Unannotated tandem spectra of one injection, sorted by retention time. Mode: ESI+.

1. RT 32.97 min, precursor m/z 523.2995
117.0487:15 167.1528:3 193.1157:11 221.1130:13 297.1200:4 309.1505:10 325.2168:44 401.2341:100 505.3444:16

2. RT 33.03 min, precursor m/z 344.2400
88.0249:4 201.1151:29 217.1722:6 219.2369:6 240.2646:7 241.2842:6 270.1201:4 271.1194:5 281.3180:5 284.2477:11 287.2538:6 288.3358:8 289.2432:57 302.1833:5 309.2195:10 316.2350:4 326.3406:49 327.2216:100

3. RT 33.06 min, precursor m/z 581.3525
93.1079:9 105.0331:12 108.8609:10 117.0699:19 123.0418:16 164.9184:12 190.0165:10 224.0567:12 337.0251:33 393.0852:33 427.2141:11 469.1146:17 525.1807:100

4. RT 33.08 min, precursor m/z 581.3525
284.2570:19 298.3247:100 313.3725:3 450.9366:4 493.4447:6 496.2427:8 497.1687:5 519.3480:5 520.4205:6 521.4372:9 523.5444:10 525.3019:47 526.3349:8 537.2786:7 545.7079:4 562.9579:14 563.6324:35 564.5186:13

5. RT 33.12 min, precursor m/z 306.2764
152.0547:9 163.1080:11 178.1024:12 193.1825:9 217.2043:9 221.1490:38 222.1223:15 232.2154:14 243.1324:34 246.2079:22 248.2283:14 250.2255:43 260.0456:13 264.2513:23 278.2597:23 288.2631:100 289.1360:40 289.9543:14

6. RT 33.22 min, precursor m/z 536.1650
117.0698:4 149.0446:53 167.0552:16 221.0839:10 223.0631:10 225.0423:4 239.0946:7 281.0507:54 283.2628:15 284.2662:20 299.0612:100 326.9644:4 341.0170:8 344.9759:24 359.0279:15 415.0358:38

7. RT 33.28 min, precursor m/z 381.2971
123.0740:11 125.0325:6 151.0858:5 165.0487:5 179.1880:6 193.2472:7 265.2535:5 279.2255:5 307.2884:6 321.2660:15 323.3180:6 325.2551:6 335.3058:6 345.3821:19 362.4299:15 363.3183:100 364.2617:8 381.2929:71

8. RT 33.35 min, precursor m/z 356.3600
97.1014:4 102.0548:23 286.0092:5 295.2989:47 296.3286:3 310.3089:4 324.2893:5 338.3412:100

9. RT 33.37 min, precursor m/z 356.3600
295.2861:22 296.2790:3 310.3217:7 324.2681:15 338.3312:100 339.2391:9

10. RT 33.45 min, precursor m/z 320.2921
123.9761:3 128.0231:9 151.1235:13 165.1872:6 180.0798:10 183.0462:5 219.2506:8 234.2639:8 235.2117:10 238.2612:4 238.9532:5 245.2709:3 260.2754:6 274.3076:5 302.3714:100 303.1938:62 303.9320:7

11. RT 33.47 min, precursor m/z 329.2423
175.0624:10 183.0982:7 189.2200:9 197.1036:7 207.1519:12 209.0182:100 212.2443:9 217.1933:9 251.1483:20 253.0816:32 255.1227:14 269.2810:11 273.2356:15 283.3509:19 285.2319:6 299.3340:32 311.2971:94 312.2538:15

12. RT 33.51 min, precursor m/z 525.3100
116.9949:15 117.9995:9 193.0012:7 194.0876:10 221.0984:8 222.1404:14 223.0974:6 325.2503:14 326.1976:33 327.2118:32 401.3008:12 402.2792:63 403.2307:100 457.5522:13 467.4457:7 506.6634:8 507.4190:25 508.2997:17

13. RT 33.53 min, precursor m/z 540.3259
201.0540:18 282.3098:4 283.1429:6 284.2058:4 284.9827:8 312.3647:13 327.2346:14 453.3533:4 480.4655:7 481.4055:4 482.4449:8 505.3362:17 506.4892:5 507.2037:23 508.5340:6 522.3014:59 523.2423:100 524.3277:4

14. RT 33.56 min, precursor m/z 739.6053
455.2804:26 457.3351:13 533.3989:5 582.9194:4 609.4144:4 627.4313:4 635.4932:4 641.7113:19 651.6072:4 679.4543:7 680.6322:17 681.6156:12 695.5908:8 703.5925:100 705.6587:7 709.2380:6 721.5106:42 722.5656:12

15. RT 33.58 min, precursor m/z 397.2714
109.0475:14 123.1056:13 165.1525:13 309.2692:11 323.1631:28 337.1924:25 338.3388:14 341.2112:43 351.3629:19 354.3589:54 355.3040:21 360.4466:20 361.2545:15 368.4260:37 369.4514:26 378.3986:62 379.2806:100 380.3336:21

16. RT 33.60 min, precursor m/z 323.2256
83.0897:6 95.0804:6 109.1140:10 123.1004:10 137.0707:11 151.1453:10 165.1972:9 169.2006:8 223.1888:6 239.1460:7 245.1959:14 263.2144:8 265.3236:8 277.2996:9 281.3500:7 287.2353:12 304.3427:8 305.2673:100

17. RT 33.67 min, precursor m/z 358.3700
115.1359:6 117.0263:6 132.9839:4 201.2022:17 213.0311:7 228.2108:10 253.2059:5 281.2484:4 282.1462:5 296.2319:9 297.2388:13 298.1470:12 304.2766:5 309.3293:12 313.2650:13 323.2953:12 340.2119:100 341.2085:54

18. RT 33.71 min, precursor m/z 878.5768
527.4326:10 583.4358:5 593.5714:3 594.4613:5 637.3854:14 675.4161:10 692.5381:5 693.3796:43 731.4657:40 749.3541:100 787.5664:14 791.6287:8 805.3826:12 843.5962:12 860.6697:5 861.6001:5

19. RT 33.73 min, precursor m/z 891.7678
323.2786:8 533.3516:3 607.4501:100 608.2775:4 707.6978:5 761.5314:3 771.6931:5 794.7543:4 804.6050:16 805.6144:14 831.6257:5 833.5101:5 847.6226:3 855.4867:5 856.8704:3 872.8099:3 873.5840:20 874.5946:10

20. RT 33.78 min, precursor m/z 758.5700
184.0177:100 281.0386:11 429.1596:7 503.1064:14 699.6396:4 740.5679:5

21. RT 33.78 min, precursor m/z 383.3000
108.9164:1 127.1122:1 156.1680:1 193.7825:1 296.9730:1 341.2351:1 354.3677:1 355.3755:13 365.3176:1 365.6539:1 383.3003:100

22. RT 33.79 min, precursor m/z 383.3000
183.1598:5 213.1638:5 253.1941:7 271.3266:9 285.3206:4 321.0016:4 323.2455:51 324.2546:34 325.2551:5 327.2698:7 341.3808:5 352.3931:5 353.3537:5 354.4049:92 355.3949:100 365.3043:80 366.3373:12 383.3055:85

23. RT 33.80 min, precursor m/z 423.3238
126.9610:8 319.2795:20 323.2819:6 333.2438:12 349.2738:7 361.3109:7 363.3585:10 365.3520:7 367.2609:5 375.3375:9 377.3355:7 381.3355:7 382.2177:97 387.4386:9 395.2666:6 404.4064:10 405.3339:100 406.2436:14

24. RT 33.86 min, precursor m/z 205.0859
130.1450:4 135.0674:5 145.0957:11 149.0872:100 159.1945:6 161.2092:4 163.1175:8 187.2155:26 188.0227:6

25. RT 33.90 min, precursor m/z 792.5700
121.0285:15 125.0013:7 146.9809:21 164.0096:11 184.0729:100 185.0768:10 189.2001:7 213.9171:7 231.7608:7 400.3428:7 470.6525:7 567.1401:7 603.5393:7 607.5615:19 651.5284:12 653.9120:7 733.5120:16 754.8516:7

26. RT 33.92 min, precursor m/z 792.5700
605.6284:15 606.6283:14 607.6105:100 733.5618:5 774.6562:6 775.6586:4 792.5807:11

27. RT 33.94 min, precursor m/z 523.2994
117.0545:18 193.1051:10 221.1209:15 297.1611:4 309.2043:8 325.2269:56 401.2576:100 445.3401:4 505.2890:7

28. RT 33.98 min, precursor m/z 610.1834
149.0445:46 167.0551:15 221.0838:48 239.0944:33 266.9983:10 281.0504:25 285.0090:100 299.0610:48 323.2250:12 324.2282:19 325.2318:11 341.2357:11 342.2387:17 343.2424:9 344.9756:13 355.0692:77 400.9839:25 418.9942:17

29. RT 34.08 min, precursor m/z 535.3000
117.0351:8 129.0558:10 131.1322:6 193.0847:11 205.1520:13 207.0840:69 233.1505:11 297.1824:10 309.1480:10 311.1865:36 327.2598:8 337.2084:25 413.2308:78 415.2722:100 457.2701:8 516.6026:12 517.4521:47 518.3900:6

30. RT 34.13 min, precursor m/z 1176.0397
675.6588:18 751.3344:19 773.6573:22 780.6360:26 811.8425:24 892.5717:83 936.1084:18 971.8234:32 1013.8718:21 1059.6591:39 1088.9080:20 1089.7980:57 1093.2830:41 1094.6206:21 1117.8856:28 1131.1259:28 1138.8193:33 1157.7179:100

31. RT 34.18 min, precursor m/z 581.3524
297.1785:4 327.2817:3 438.9821:4 477.3831:4 507.4618:3 521.4813:8 523.3877:11 525.2004:70 526.2835:7 537.5272:3 545.4369:6 546.4911:4 549.5040:5 562.8050:20 563.5672:100 564.4981:14 565.3341:3

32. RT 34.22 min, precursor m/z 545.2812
261.1638:6 350.3719:6 351.3098:6 425.3630:9 441.3240:10 445.5434:7 457.3643:7 471.4903:8 485.4347:15 486.3439:10 487.4233:16 489.3156:30 499.4851:7 509.4566:21 510.3279:15 526.4249:21 527.4120:100 528.3758:27

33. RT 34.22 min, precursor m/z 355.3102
177.0903:1 233.1533:3 285.0093:1 299.1637:6 355.3100:100

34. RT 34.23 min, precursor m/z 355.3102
233.0961:29 253.2121:13 255.2834:5 267.1655:12 271.3294:9 281.2718:14 295.2818:13 296.3382:9 297.1455:11 299.2088:70 309.2535:11 310.3609:13 312.3061:5 313.3379:9 327.3390:25 336.3465:17 337.2901:100 338.2719:18

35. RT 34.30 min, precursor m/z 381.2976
109.1407:5 209.1227:4 221.2712:4 307.1478:5 319.3309:4 321.3454:13 323.3443:12 325.3519:6 337.3357:5 340.2612:3 345.4136:18 353.3409:3 363.3094:100 364.2981:11

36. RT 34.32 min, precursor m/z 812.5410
184.0354:13 207.9288:93 454.3204:5 528.3777:4 605.6024:95 606.4846:3 627.6200:54 645.6654:6 714.6687:43 725.5656:100 753.6182:10 754.6782:6 794.6163:7

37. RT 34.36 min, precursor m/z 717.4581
191.0530:8 410.1361:4 532.1360:7 588.2911:3 635.5834:6 643.8070:5 644.4996:27 698.4125:3 699.6241:18 700.4480:100

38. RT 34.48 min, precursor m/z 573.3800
267.0947:7 270.2987:10 271.3235:8 406.2157:7 453.4876:7 475.4648:8 478.1775:7 488.2810:17 489.4401:9 513.3269:15 515.3064:24 529.4480:9 537.0597:11 538.1292:13 554.6733:30 555.4674:100 556.3429:23 564.3148:20

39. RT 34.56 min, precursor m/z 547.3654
183.1050:6 270.2841:80 337.4145:6 348.3594:8 445.3557:9 461.2617:10 463.2386:10 474.4637:8 485.4753:11 488.4361:17 489.3205:23 490.3010:13 512.1946:11 513.3352:28 529.4852:22 530.4375:100 531.4044:38 539.8731:13

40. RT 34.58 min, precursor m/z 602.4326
270.3217:26 299.2370:49 316.9255:9 484.4530:8 490.3969:8 504.4938:11 515.3514:56 517.1989:8 526.4091:8 542.3881:10 543.4449:16 544.3843:27 557.4257:9 567.4709:10 583.7534:14 584.4408:81 585.4921:100 593.4797:13

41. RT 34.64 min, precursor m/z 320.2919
145.1122:5 150.0969:5 155.1222:5 165.1746:14 167.1216:6 194.1986:5 211.0279:6 232.1111:6 235.7701:10 243.0625:10 251.2228:7 261.0972:6 262.0644:9 265.1342:32 275.1860:5 302.1488:100 303.2711:32 310.9486:8

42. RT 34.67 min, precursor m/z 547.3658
333.1735:6 339.0787:5 427.1823:5 469.3354:5 483.5241:5 485.5720:6 487.4001:7 489.4731:18 491.5998:10 501.2578:5 503.5511:5 511.4646:7 516.5575:6 528.6735:13 529.4803:100 530.4260:45 531.2355:5 538.4934:7

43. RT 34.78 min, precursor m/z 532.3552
232.0679:79 233.0526:17 270.3217:15 311.3305:9 447.1690:14 448.3370:12 469.3059:12 472.5070:19 473.2266:11 474.3537:24 475.3092:30 476.3319:67 488.4763:10 496.3396:15 497.3839:19 513.7862:31 514.5151:100 515.3969:54

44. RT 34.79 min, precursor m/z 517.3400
347.1400:4 348.1436:13 349.1461:13 403.2026:9 404.2064:61 405.2090:100 460.2689:16 461.2719:62 517.3355:11

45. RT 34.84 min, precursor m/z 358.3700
201.1260:15 215.1634:11 224.1093:7 267.2556:7 273.2797:8 274.2697:13 295.2742:11 296.2845:9 302.1706:13 312.1758:6 313.2756:5 314.3404:19 315.9285:8 322.2856:9 323.3230:14 339.6763:15 340.2924:100 341.3431:91

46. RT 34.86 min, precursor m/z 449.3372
333.3331:4 336.3336:5 351.1574:4 352.3586:5 361.1968:4 364.2483:4 371.3204:5 375.2793:8 389.2485:21 391.3899:10 393.2973:12 403.4826:5 405.4238:7 408.2240:5 413.3045:10 431.3539:100 432.2489:13 433.1398:8

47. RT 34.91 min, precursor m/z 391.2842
71.0550:13 113.0924:35 148.9959:99 166.9673:25 233.0235:3 251.1471:4 260.9544:22 279.0908:100 373.3375:9

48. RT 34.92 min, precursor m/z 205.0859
93.0649:38 98.0116:36 101.9170:37 117.0594:35 121.1014:77 135.0792:47 135.1166:100 141.9407:34 147.0023:44 159.1161:53 180.9174:33

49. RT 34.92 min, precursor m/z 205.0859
69.0624:11 107.1037:5 117.1357:4 121.1410:6 135.1055:16 137.8684:3 139.0088:6 144.1810:7 145.0956:21 146.9845:26 149.0543:100 161.1859:7 163.0926:21 187.1274:30 188.0567:4

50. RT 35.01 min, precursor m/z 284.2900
98.9107:5 156.1662:7 178.1911:6 198.0724:6 199.2528:8 200.1144:10 224.2473:40 225.1305:7 226.0897:5 238.1988:7 239.1583:6 240.2210:8 242.1758:11 248.2203:28 249.2587:10 265.3348:6 266.2225:100 267.2314:44

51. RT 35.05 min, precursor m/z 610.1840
149.0445:15 167.0550:5 221.0839:24 239.0944:18 266.9986:3 281.0505:12 285.0089:26 299.0610:22 344.9757:5 355.0692:100 400.9839:10 415.0356:10 418.9944:7

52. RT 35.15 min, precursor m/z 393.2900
71.0447:12 113.0451:35 114.0793:21 148.9851:62 150.0018:59 150.9760:43 167.0715:15 169.0455:12 262.2091:11 263.1662:17 279.1768:19 280.1237:66 281.1414:100 333.1964:9 335.3154:55 351.4331:8 375.3133:72 376.3229:10

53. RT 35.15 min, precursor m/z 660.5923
95.0854:10 102.1295:4 109.1011:4 121.1005:4 122.0395:4 130.9884:4 270.3149:100 436.8777:3 516.6756:3 603.9011:3 660.5950:16

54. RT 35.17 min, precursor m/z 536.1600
117.0698:4 149.0446:41 167.0551:14 221.0839:10 223.0631:10 239.0947:6 281.0506:52 299.0612:100 341.0170:7 344.9758:13 359.0279:16 415.0358:54 503.1074:8

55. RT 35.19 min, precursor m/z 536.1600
281.0789:23 503.1505:40 517.6282:5 519.1218:100 519.7631:4

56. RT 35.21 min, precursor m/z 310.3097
72.0896:10 83.1134:6 125.1603:7 156.1119:12 165.0751:7 170.1674:10 184.1277:25 212.2404:51 226.2099:41 232.2309:15 240.2102:53 240.9174:10 251.2585:12 252.2198:9 268.3234:12 275.3327:72 292.2419:57 293.3533:100

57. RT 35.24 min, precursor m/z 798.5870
97.9058:5 101.9140:5 106.8857:7 126.0296:6 145.0493:5 162.9557:17 184.0727:100 196.1026:6 207.9973:41 305.1711:6 373.4156:7 448.4128:6 591.5355:12 629.4048:8 769.1318:7

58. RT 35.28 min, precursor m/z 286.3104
177.0617:5 226.1419:3 268.2563:100 269.1879:30

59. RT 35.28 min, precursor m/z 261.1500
106.8890:9 121.1014:10 130.0638:7 131.1272:9 135.0800:100 142.8932:6 149.0207:8 198.7811:10 243.1362:10 243.1718:11

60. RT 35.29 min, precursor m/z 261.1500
109.1499:5 122.9695:5 131.0487:3 135.1113:63 136.0386:5 149.1472:5 177.1003:8 186.2250:4 191.0919:11 191.9538:4 203.2180:6 205.2578:7 215.2737:3 217.2328:9 225.2241:10 233.1912:6 243.2108:100 244.1644:22

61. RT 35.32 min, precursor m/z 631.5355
364.3159:5 476.4543:18 477.4335:4 502.4652:3 518.5112:9 519.4949:100 520.4705:3 613.4893:3

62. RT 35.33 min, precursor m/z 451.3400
123.1007:5 149.1060:3 307.3129:6 329.3688:4 333.3555:4 335.3007:5 366.1164:5 377.4192:7 391.3082:17 392.3366:9 393.3110:9 394.2361:3 395.3094:4 405.4175:5 409.3317:4 410.2497:3 415.4416:10 433.3840:100

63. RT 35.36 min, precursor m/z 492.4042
283.2386:11 284.3257:9 285.3441:18 407.2932:16 419.2790:8 429.4229:15 432.3062:20 433.7382:11 436.3409:18 446.4398:12 447.3493:9 448.3958:10 456.2918:13 457.2198:10 460.5237:9 474.4243:100 475.4219:81 484.2782:9

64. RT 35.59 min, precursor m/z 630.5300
475.4632:8 476.4722:11 518.4749:100 519.3913:6

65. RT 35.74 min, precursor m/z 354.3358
88.0925:26 95.1303:6 103.0623:9 123.1072:7 191.1299:9 192.2269:8 234.2285:5 266.9907:7 270.2883:17 278.2469:6 298.2536:5 309.3670:5 310.2695:5 312.3733:6 318.3387:35 326.3860:100 336.3222:85 337.2585:23

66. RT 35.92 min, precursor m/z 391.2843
113.0611:29 149.0165:100 167.0514:22 261.0541:17 279.1449:90

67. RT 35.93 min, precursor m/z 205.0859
107.0854:99 135.1156:100 149.1313:96 177.1270:87 187.1118:98

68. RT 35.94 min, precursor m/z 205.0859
95.0287:5 119.1482:4 133.1366:14 135.0239:12 145.0161:22 147.1041:4 149.0897:100 163.2125:12 163.9075:5 177.1867:15 187.2124:36

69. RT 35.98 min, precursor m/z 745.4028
184.0651:8 193.0885:57 217.1205:7 295.1339:28 297.1077:18 313.0576:30 321.2298:8 399.2328:62 401.3220:30 417.2983:12 503.2877:100 505.4022:18 521.4473:9 604.6499:32 623.4484:63 625.3998:41 727.4713:20 728.6313:10

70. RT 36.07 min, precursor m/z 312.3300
199.0544:4 200.1642:2 214.2737:3 227.1420:3 228.2798:4 234.2277:6 236.9465:3 242.2664:4 252.2316:5 256.2920:10 257.1596:2 267.1371:3 268.2785:3 270.2544:3 276.2402:3 294.2927:26 295.3633:4 312.3303:100

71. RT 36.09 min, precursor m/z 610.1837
149.0446:16 167.0551:5 221.0841:23 239.0945:16 281.0506:11 285.0091:27 299.0612:21 344.9762:4 355.0695:100 400.9841:9 415.0357:9 418.9946:8

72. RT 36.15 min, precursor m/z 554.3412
117.0369:6 129.0244:4 207.1202:100 207.8093:4 221.1096:22 235.2075:4 311.1765:9 325.1910:10 415.3687:4 441.2886:11 519.2739:48 536.5087:9 537.4464:11

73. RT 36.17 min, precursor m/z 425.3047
245.2440:4 267.2803:5 285.2232:3 313.2097:8 323.3538:5 341.2916:21 365.3640:6 368.2582:4 369.2762:100 370.2069:5 389.3802:4 397.4481:4 406.4596:11 407.3907:34 408.4123:6

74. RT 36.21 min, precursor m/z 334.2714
101.0547:13 113.0900:13 115.0925:26 123.0698:10 167.0848:34 169.0718:10 171.0669:25 186.9962:10 248.8794:29 250.1187:13 262.1724:10 271.1389:10 274.1183:19 298.3262:12 299.1345:25 304.2885:15 316.2189:100 317.0828:91

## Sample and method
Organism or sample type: Homo sapiens
Instrument: LTQ Orbitrap Velos
Extract: MPLEx chloroform/methanol, lipid phase
Treatment: mock infection
Material: primary human airway epithelial cells
Time: 48 h
Method: lipidomics, positive mode, LC-MS/MS, LTQ Orbitrap Velos
Data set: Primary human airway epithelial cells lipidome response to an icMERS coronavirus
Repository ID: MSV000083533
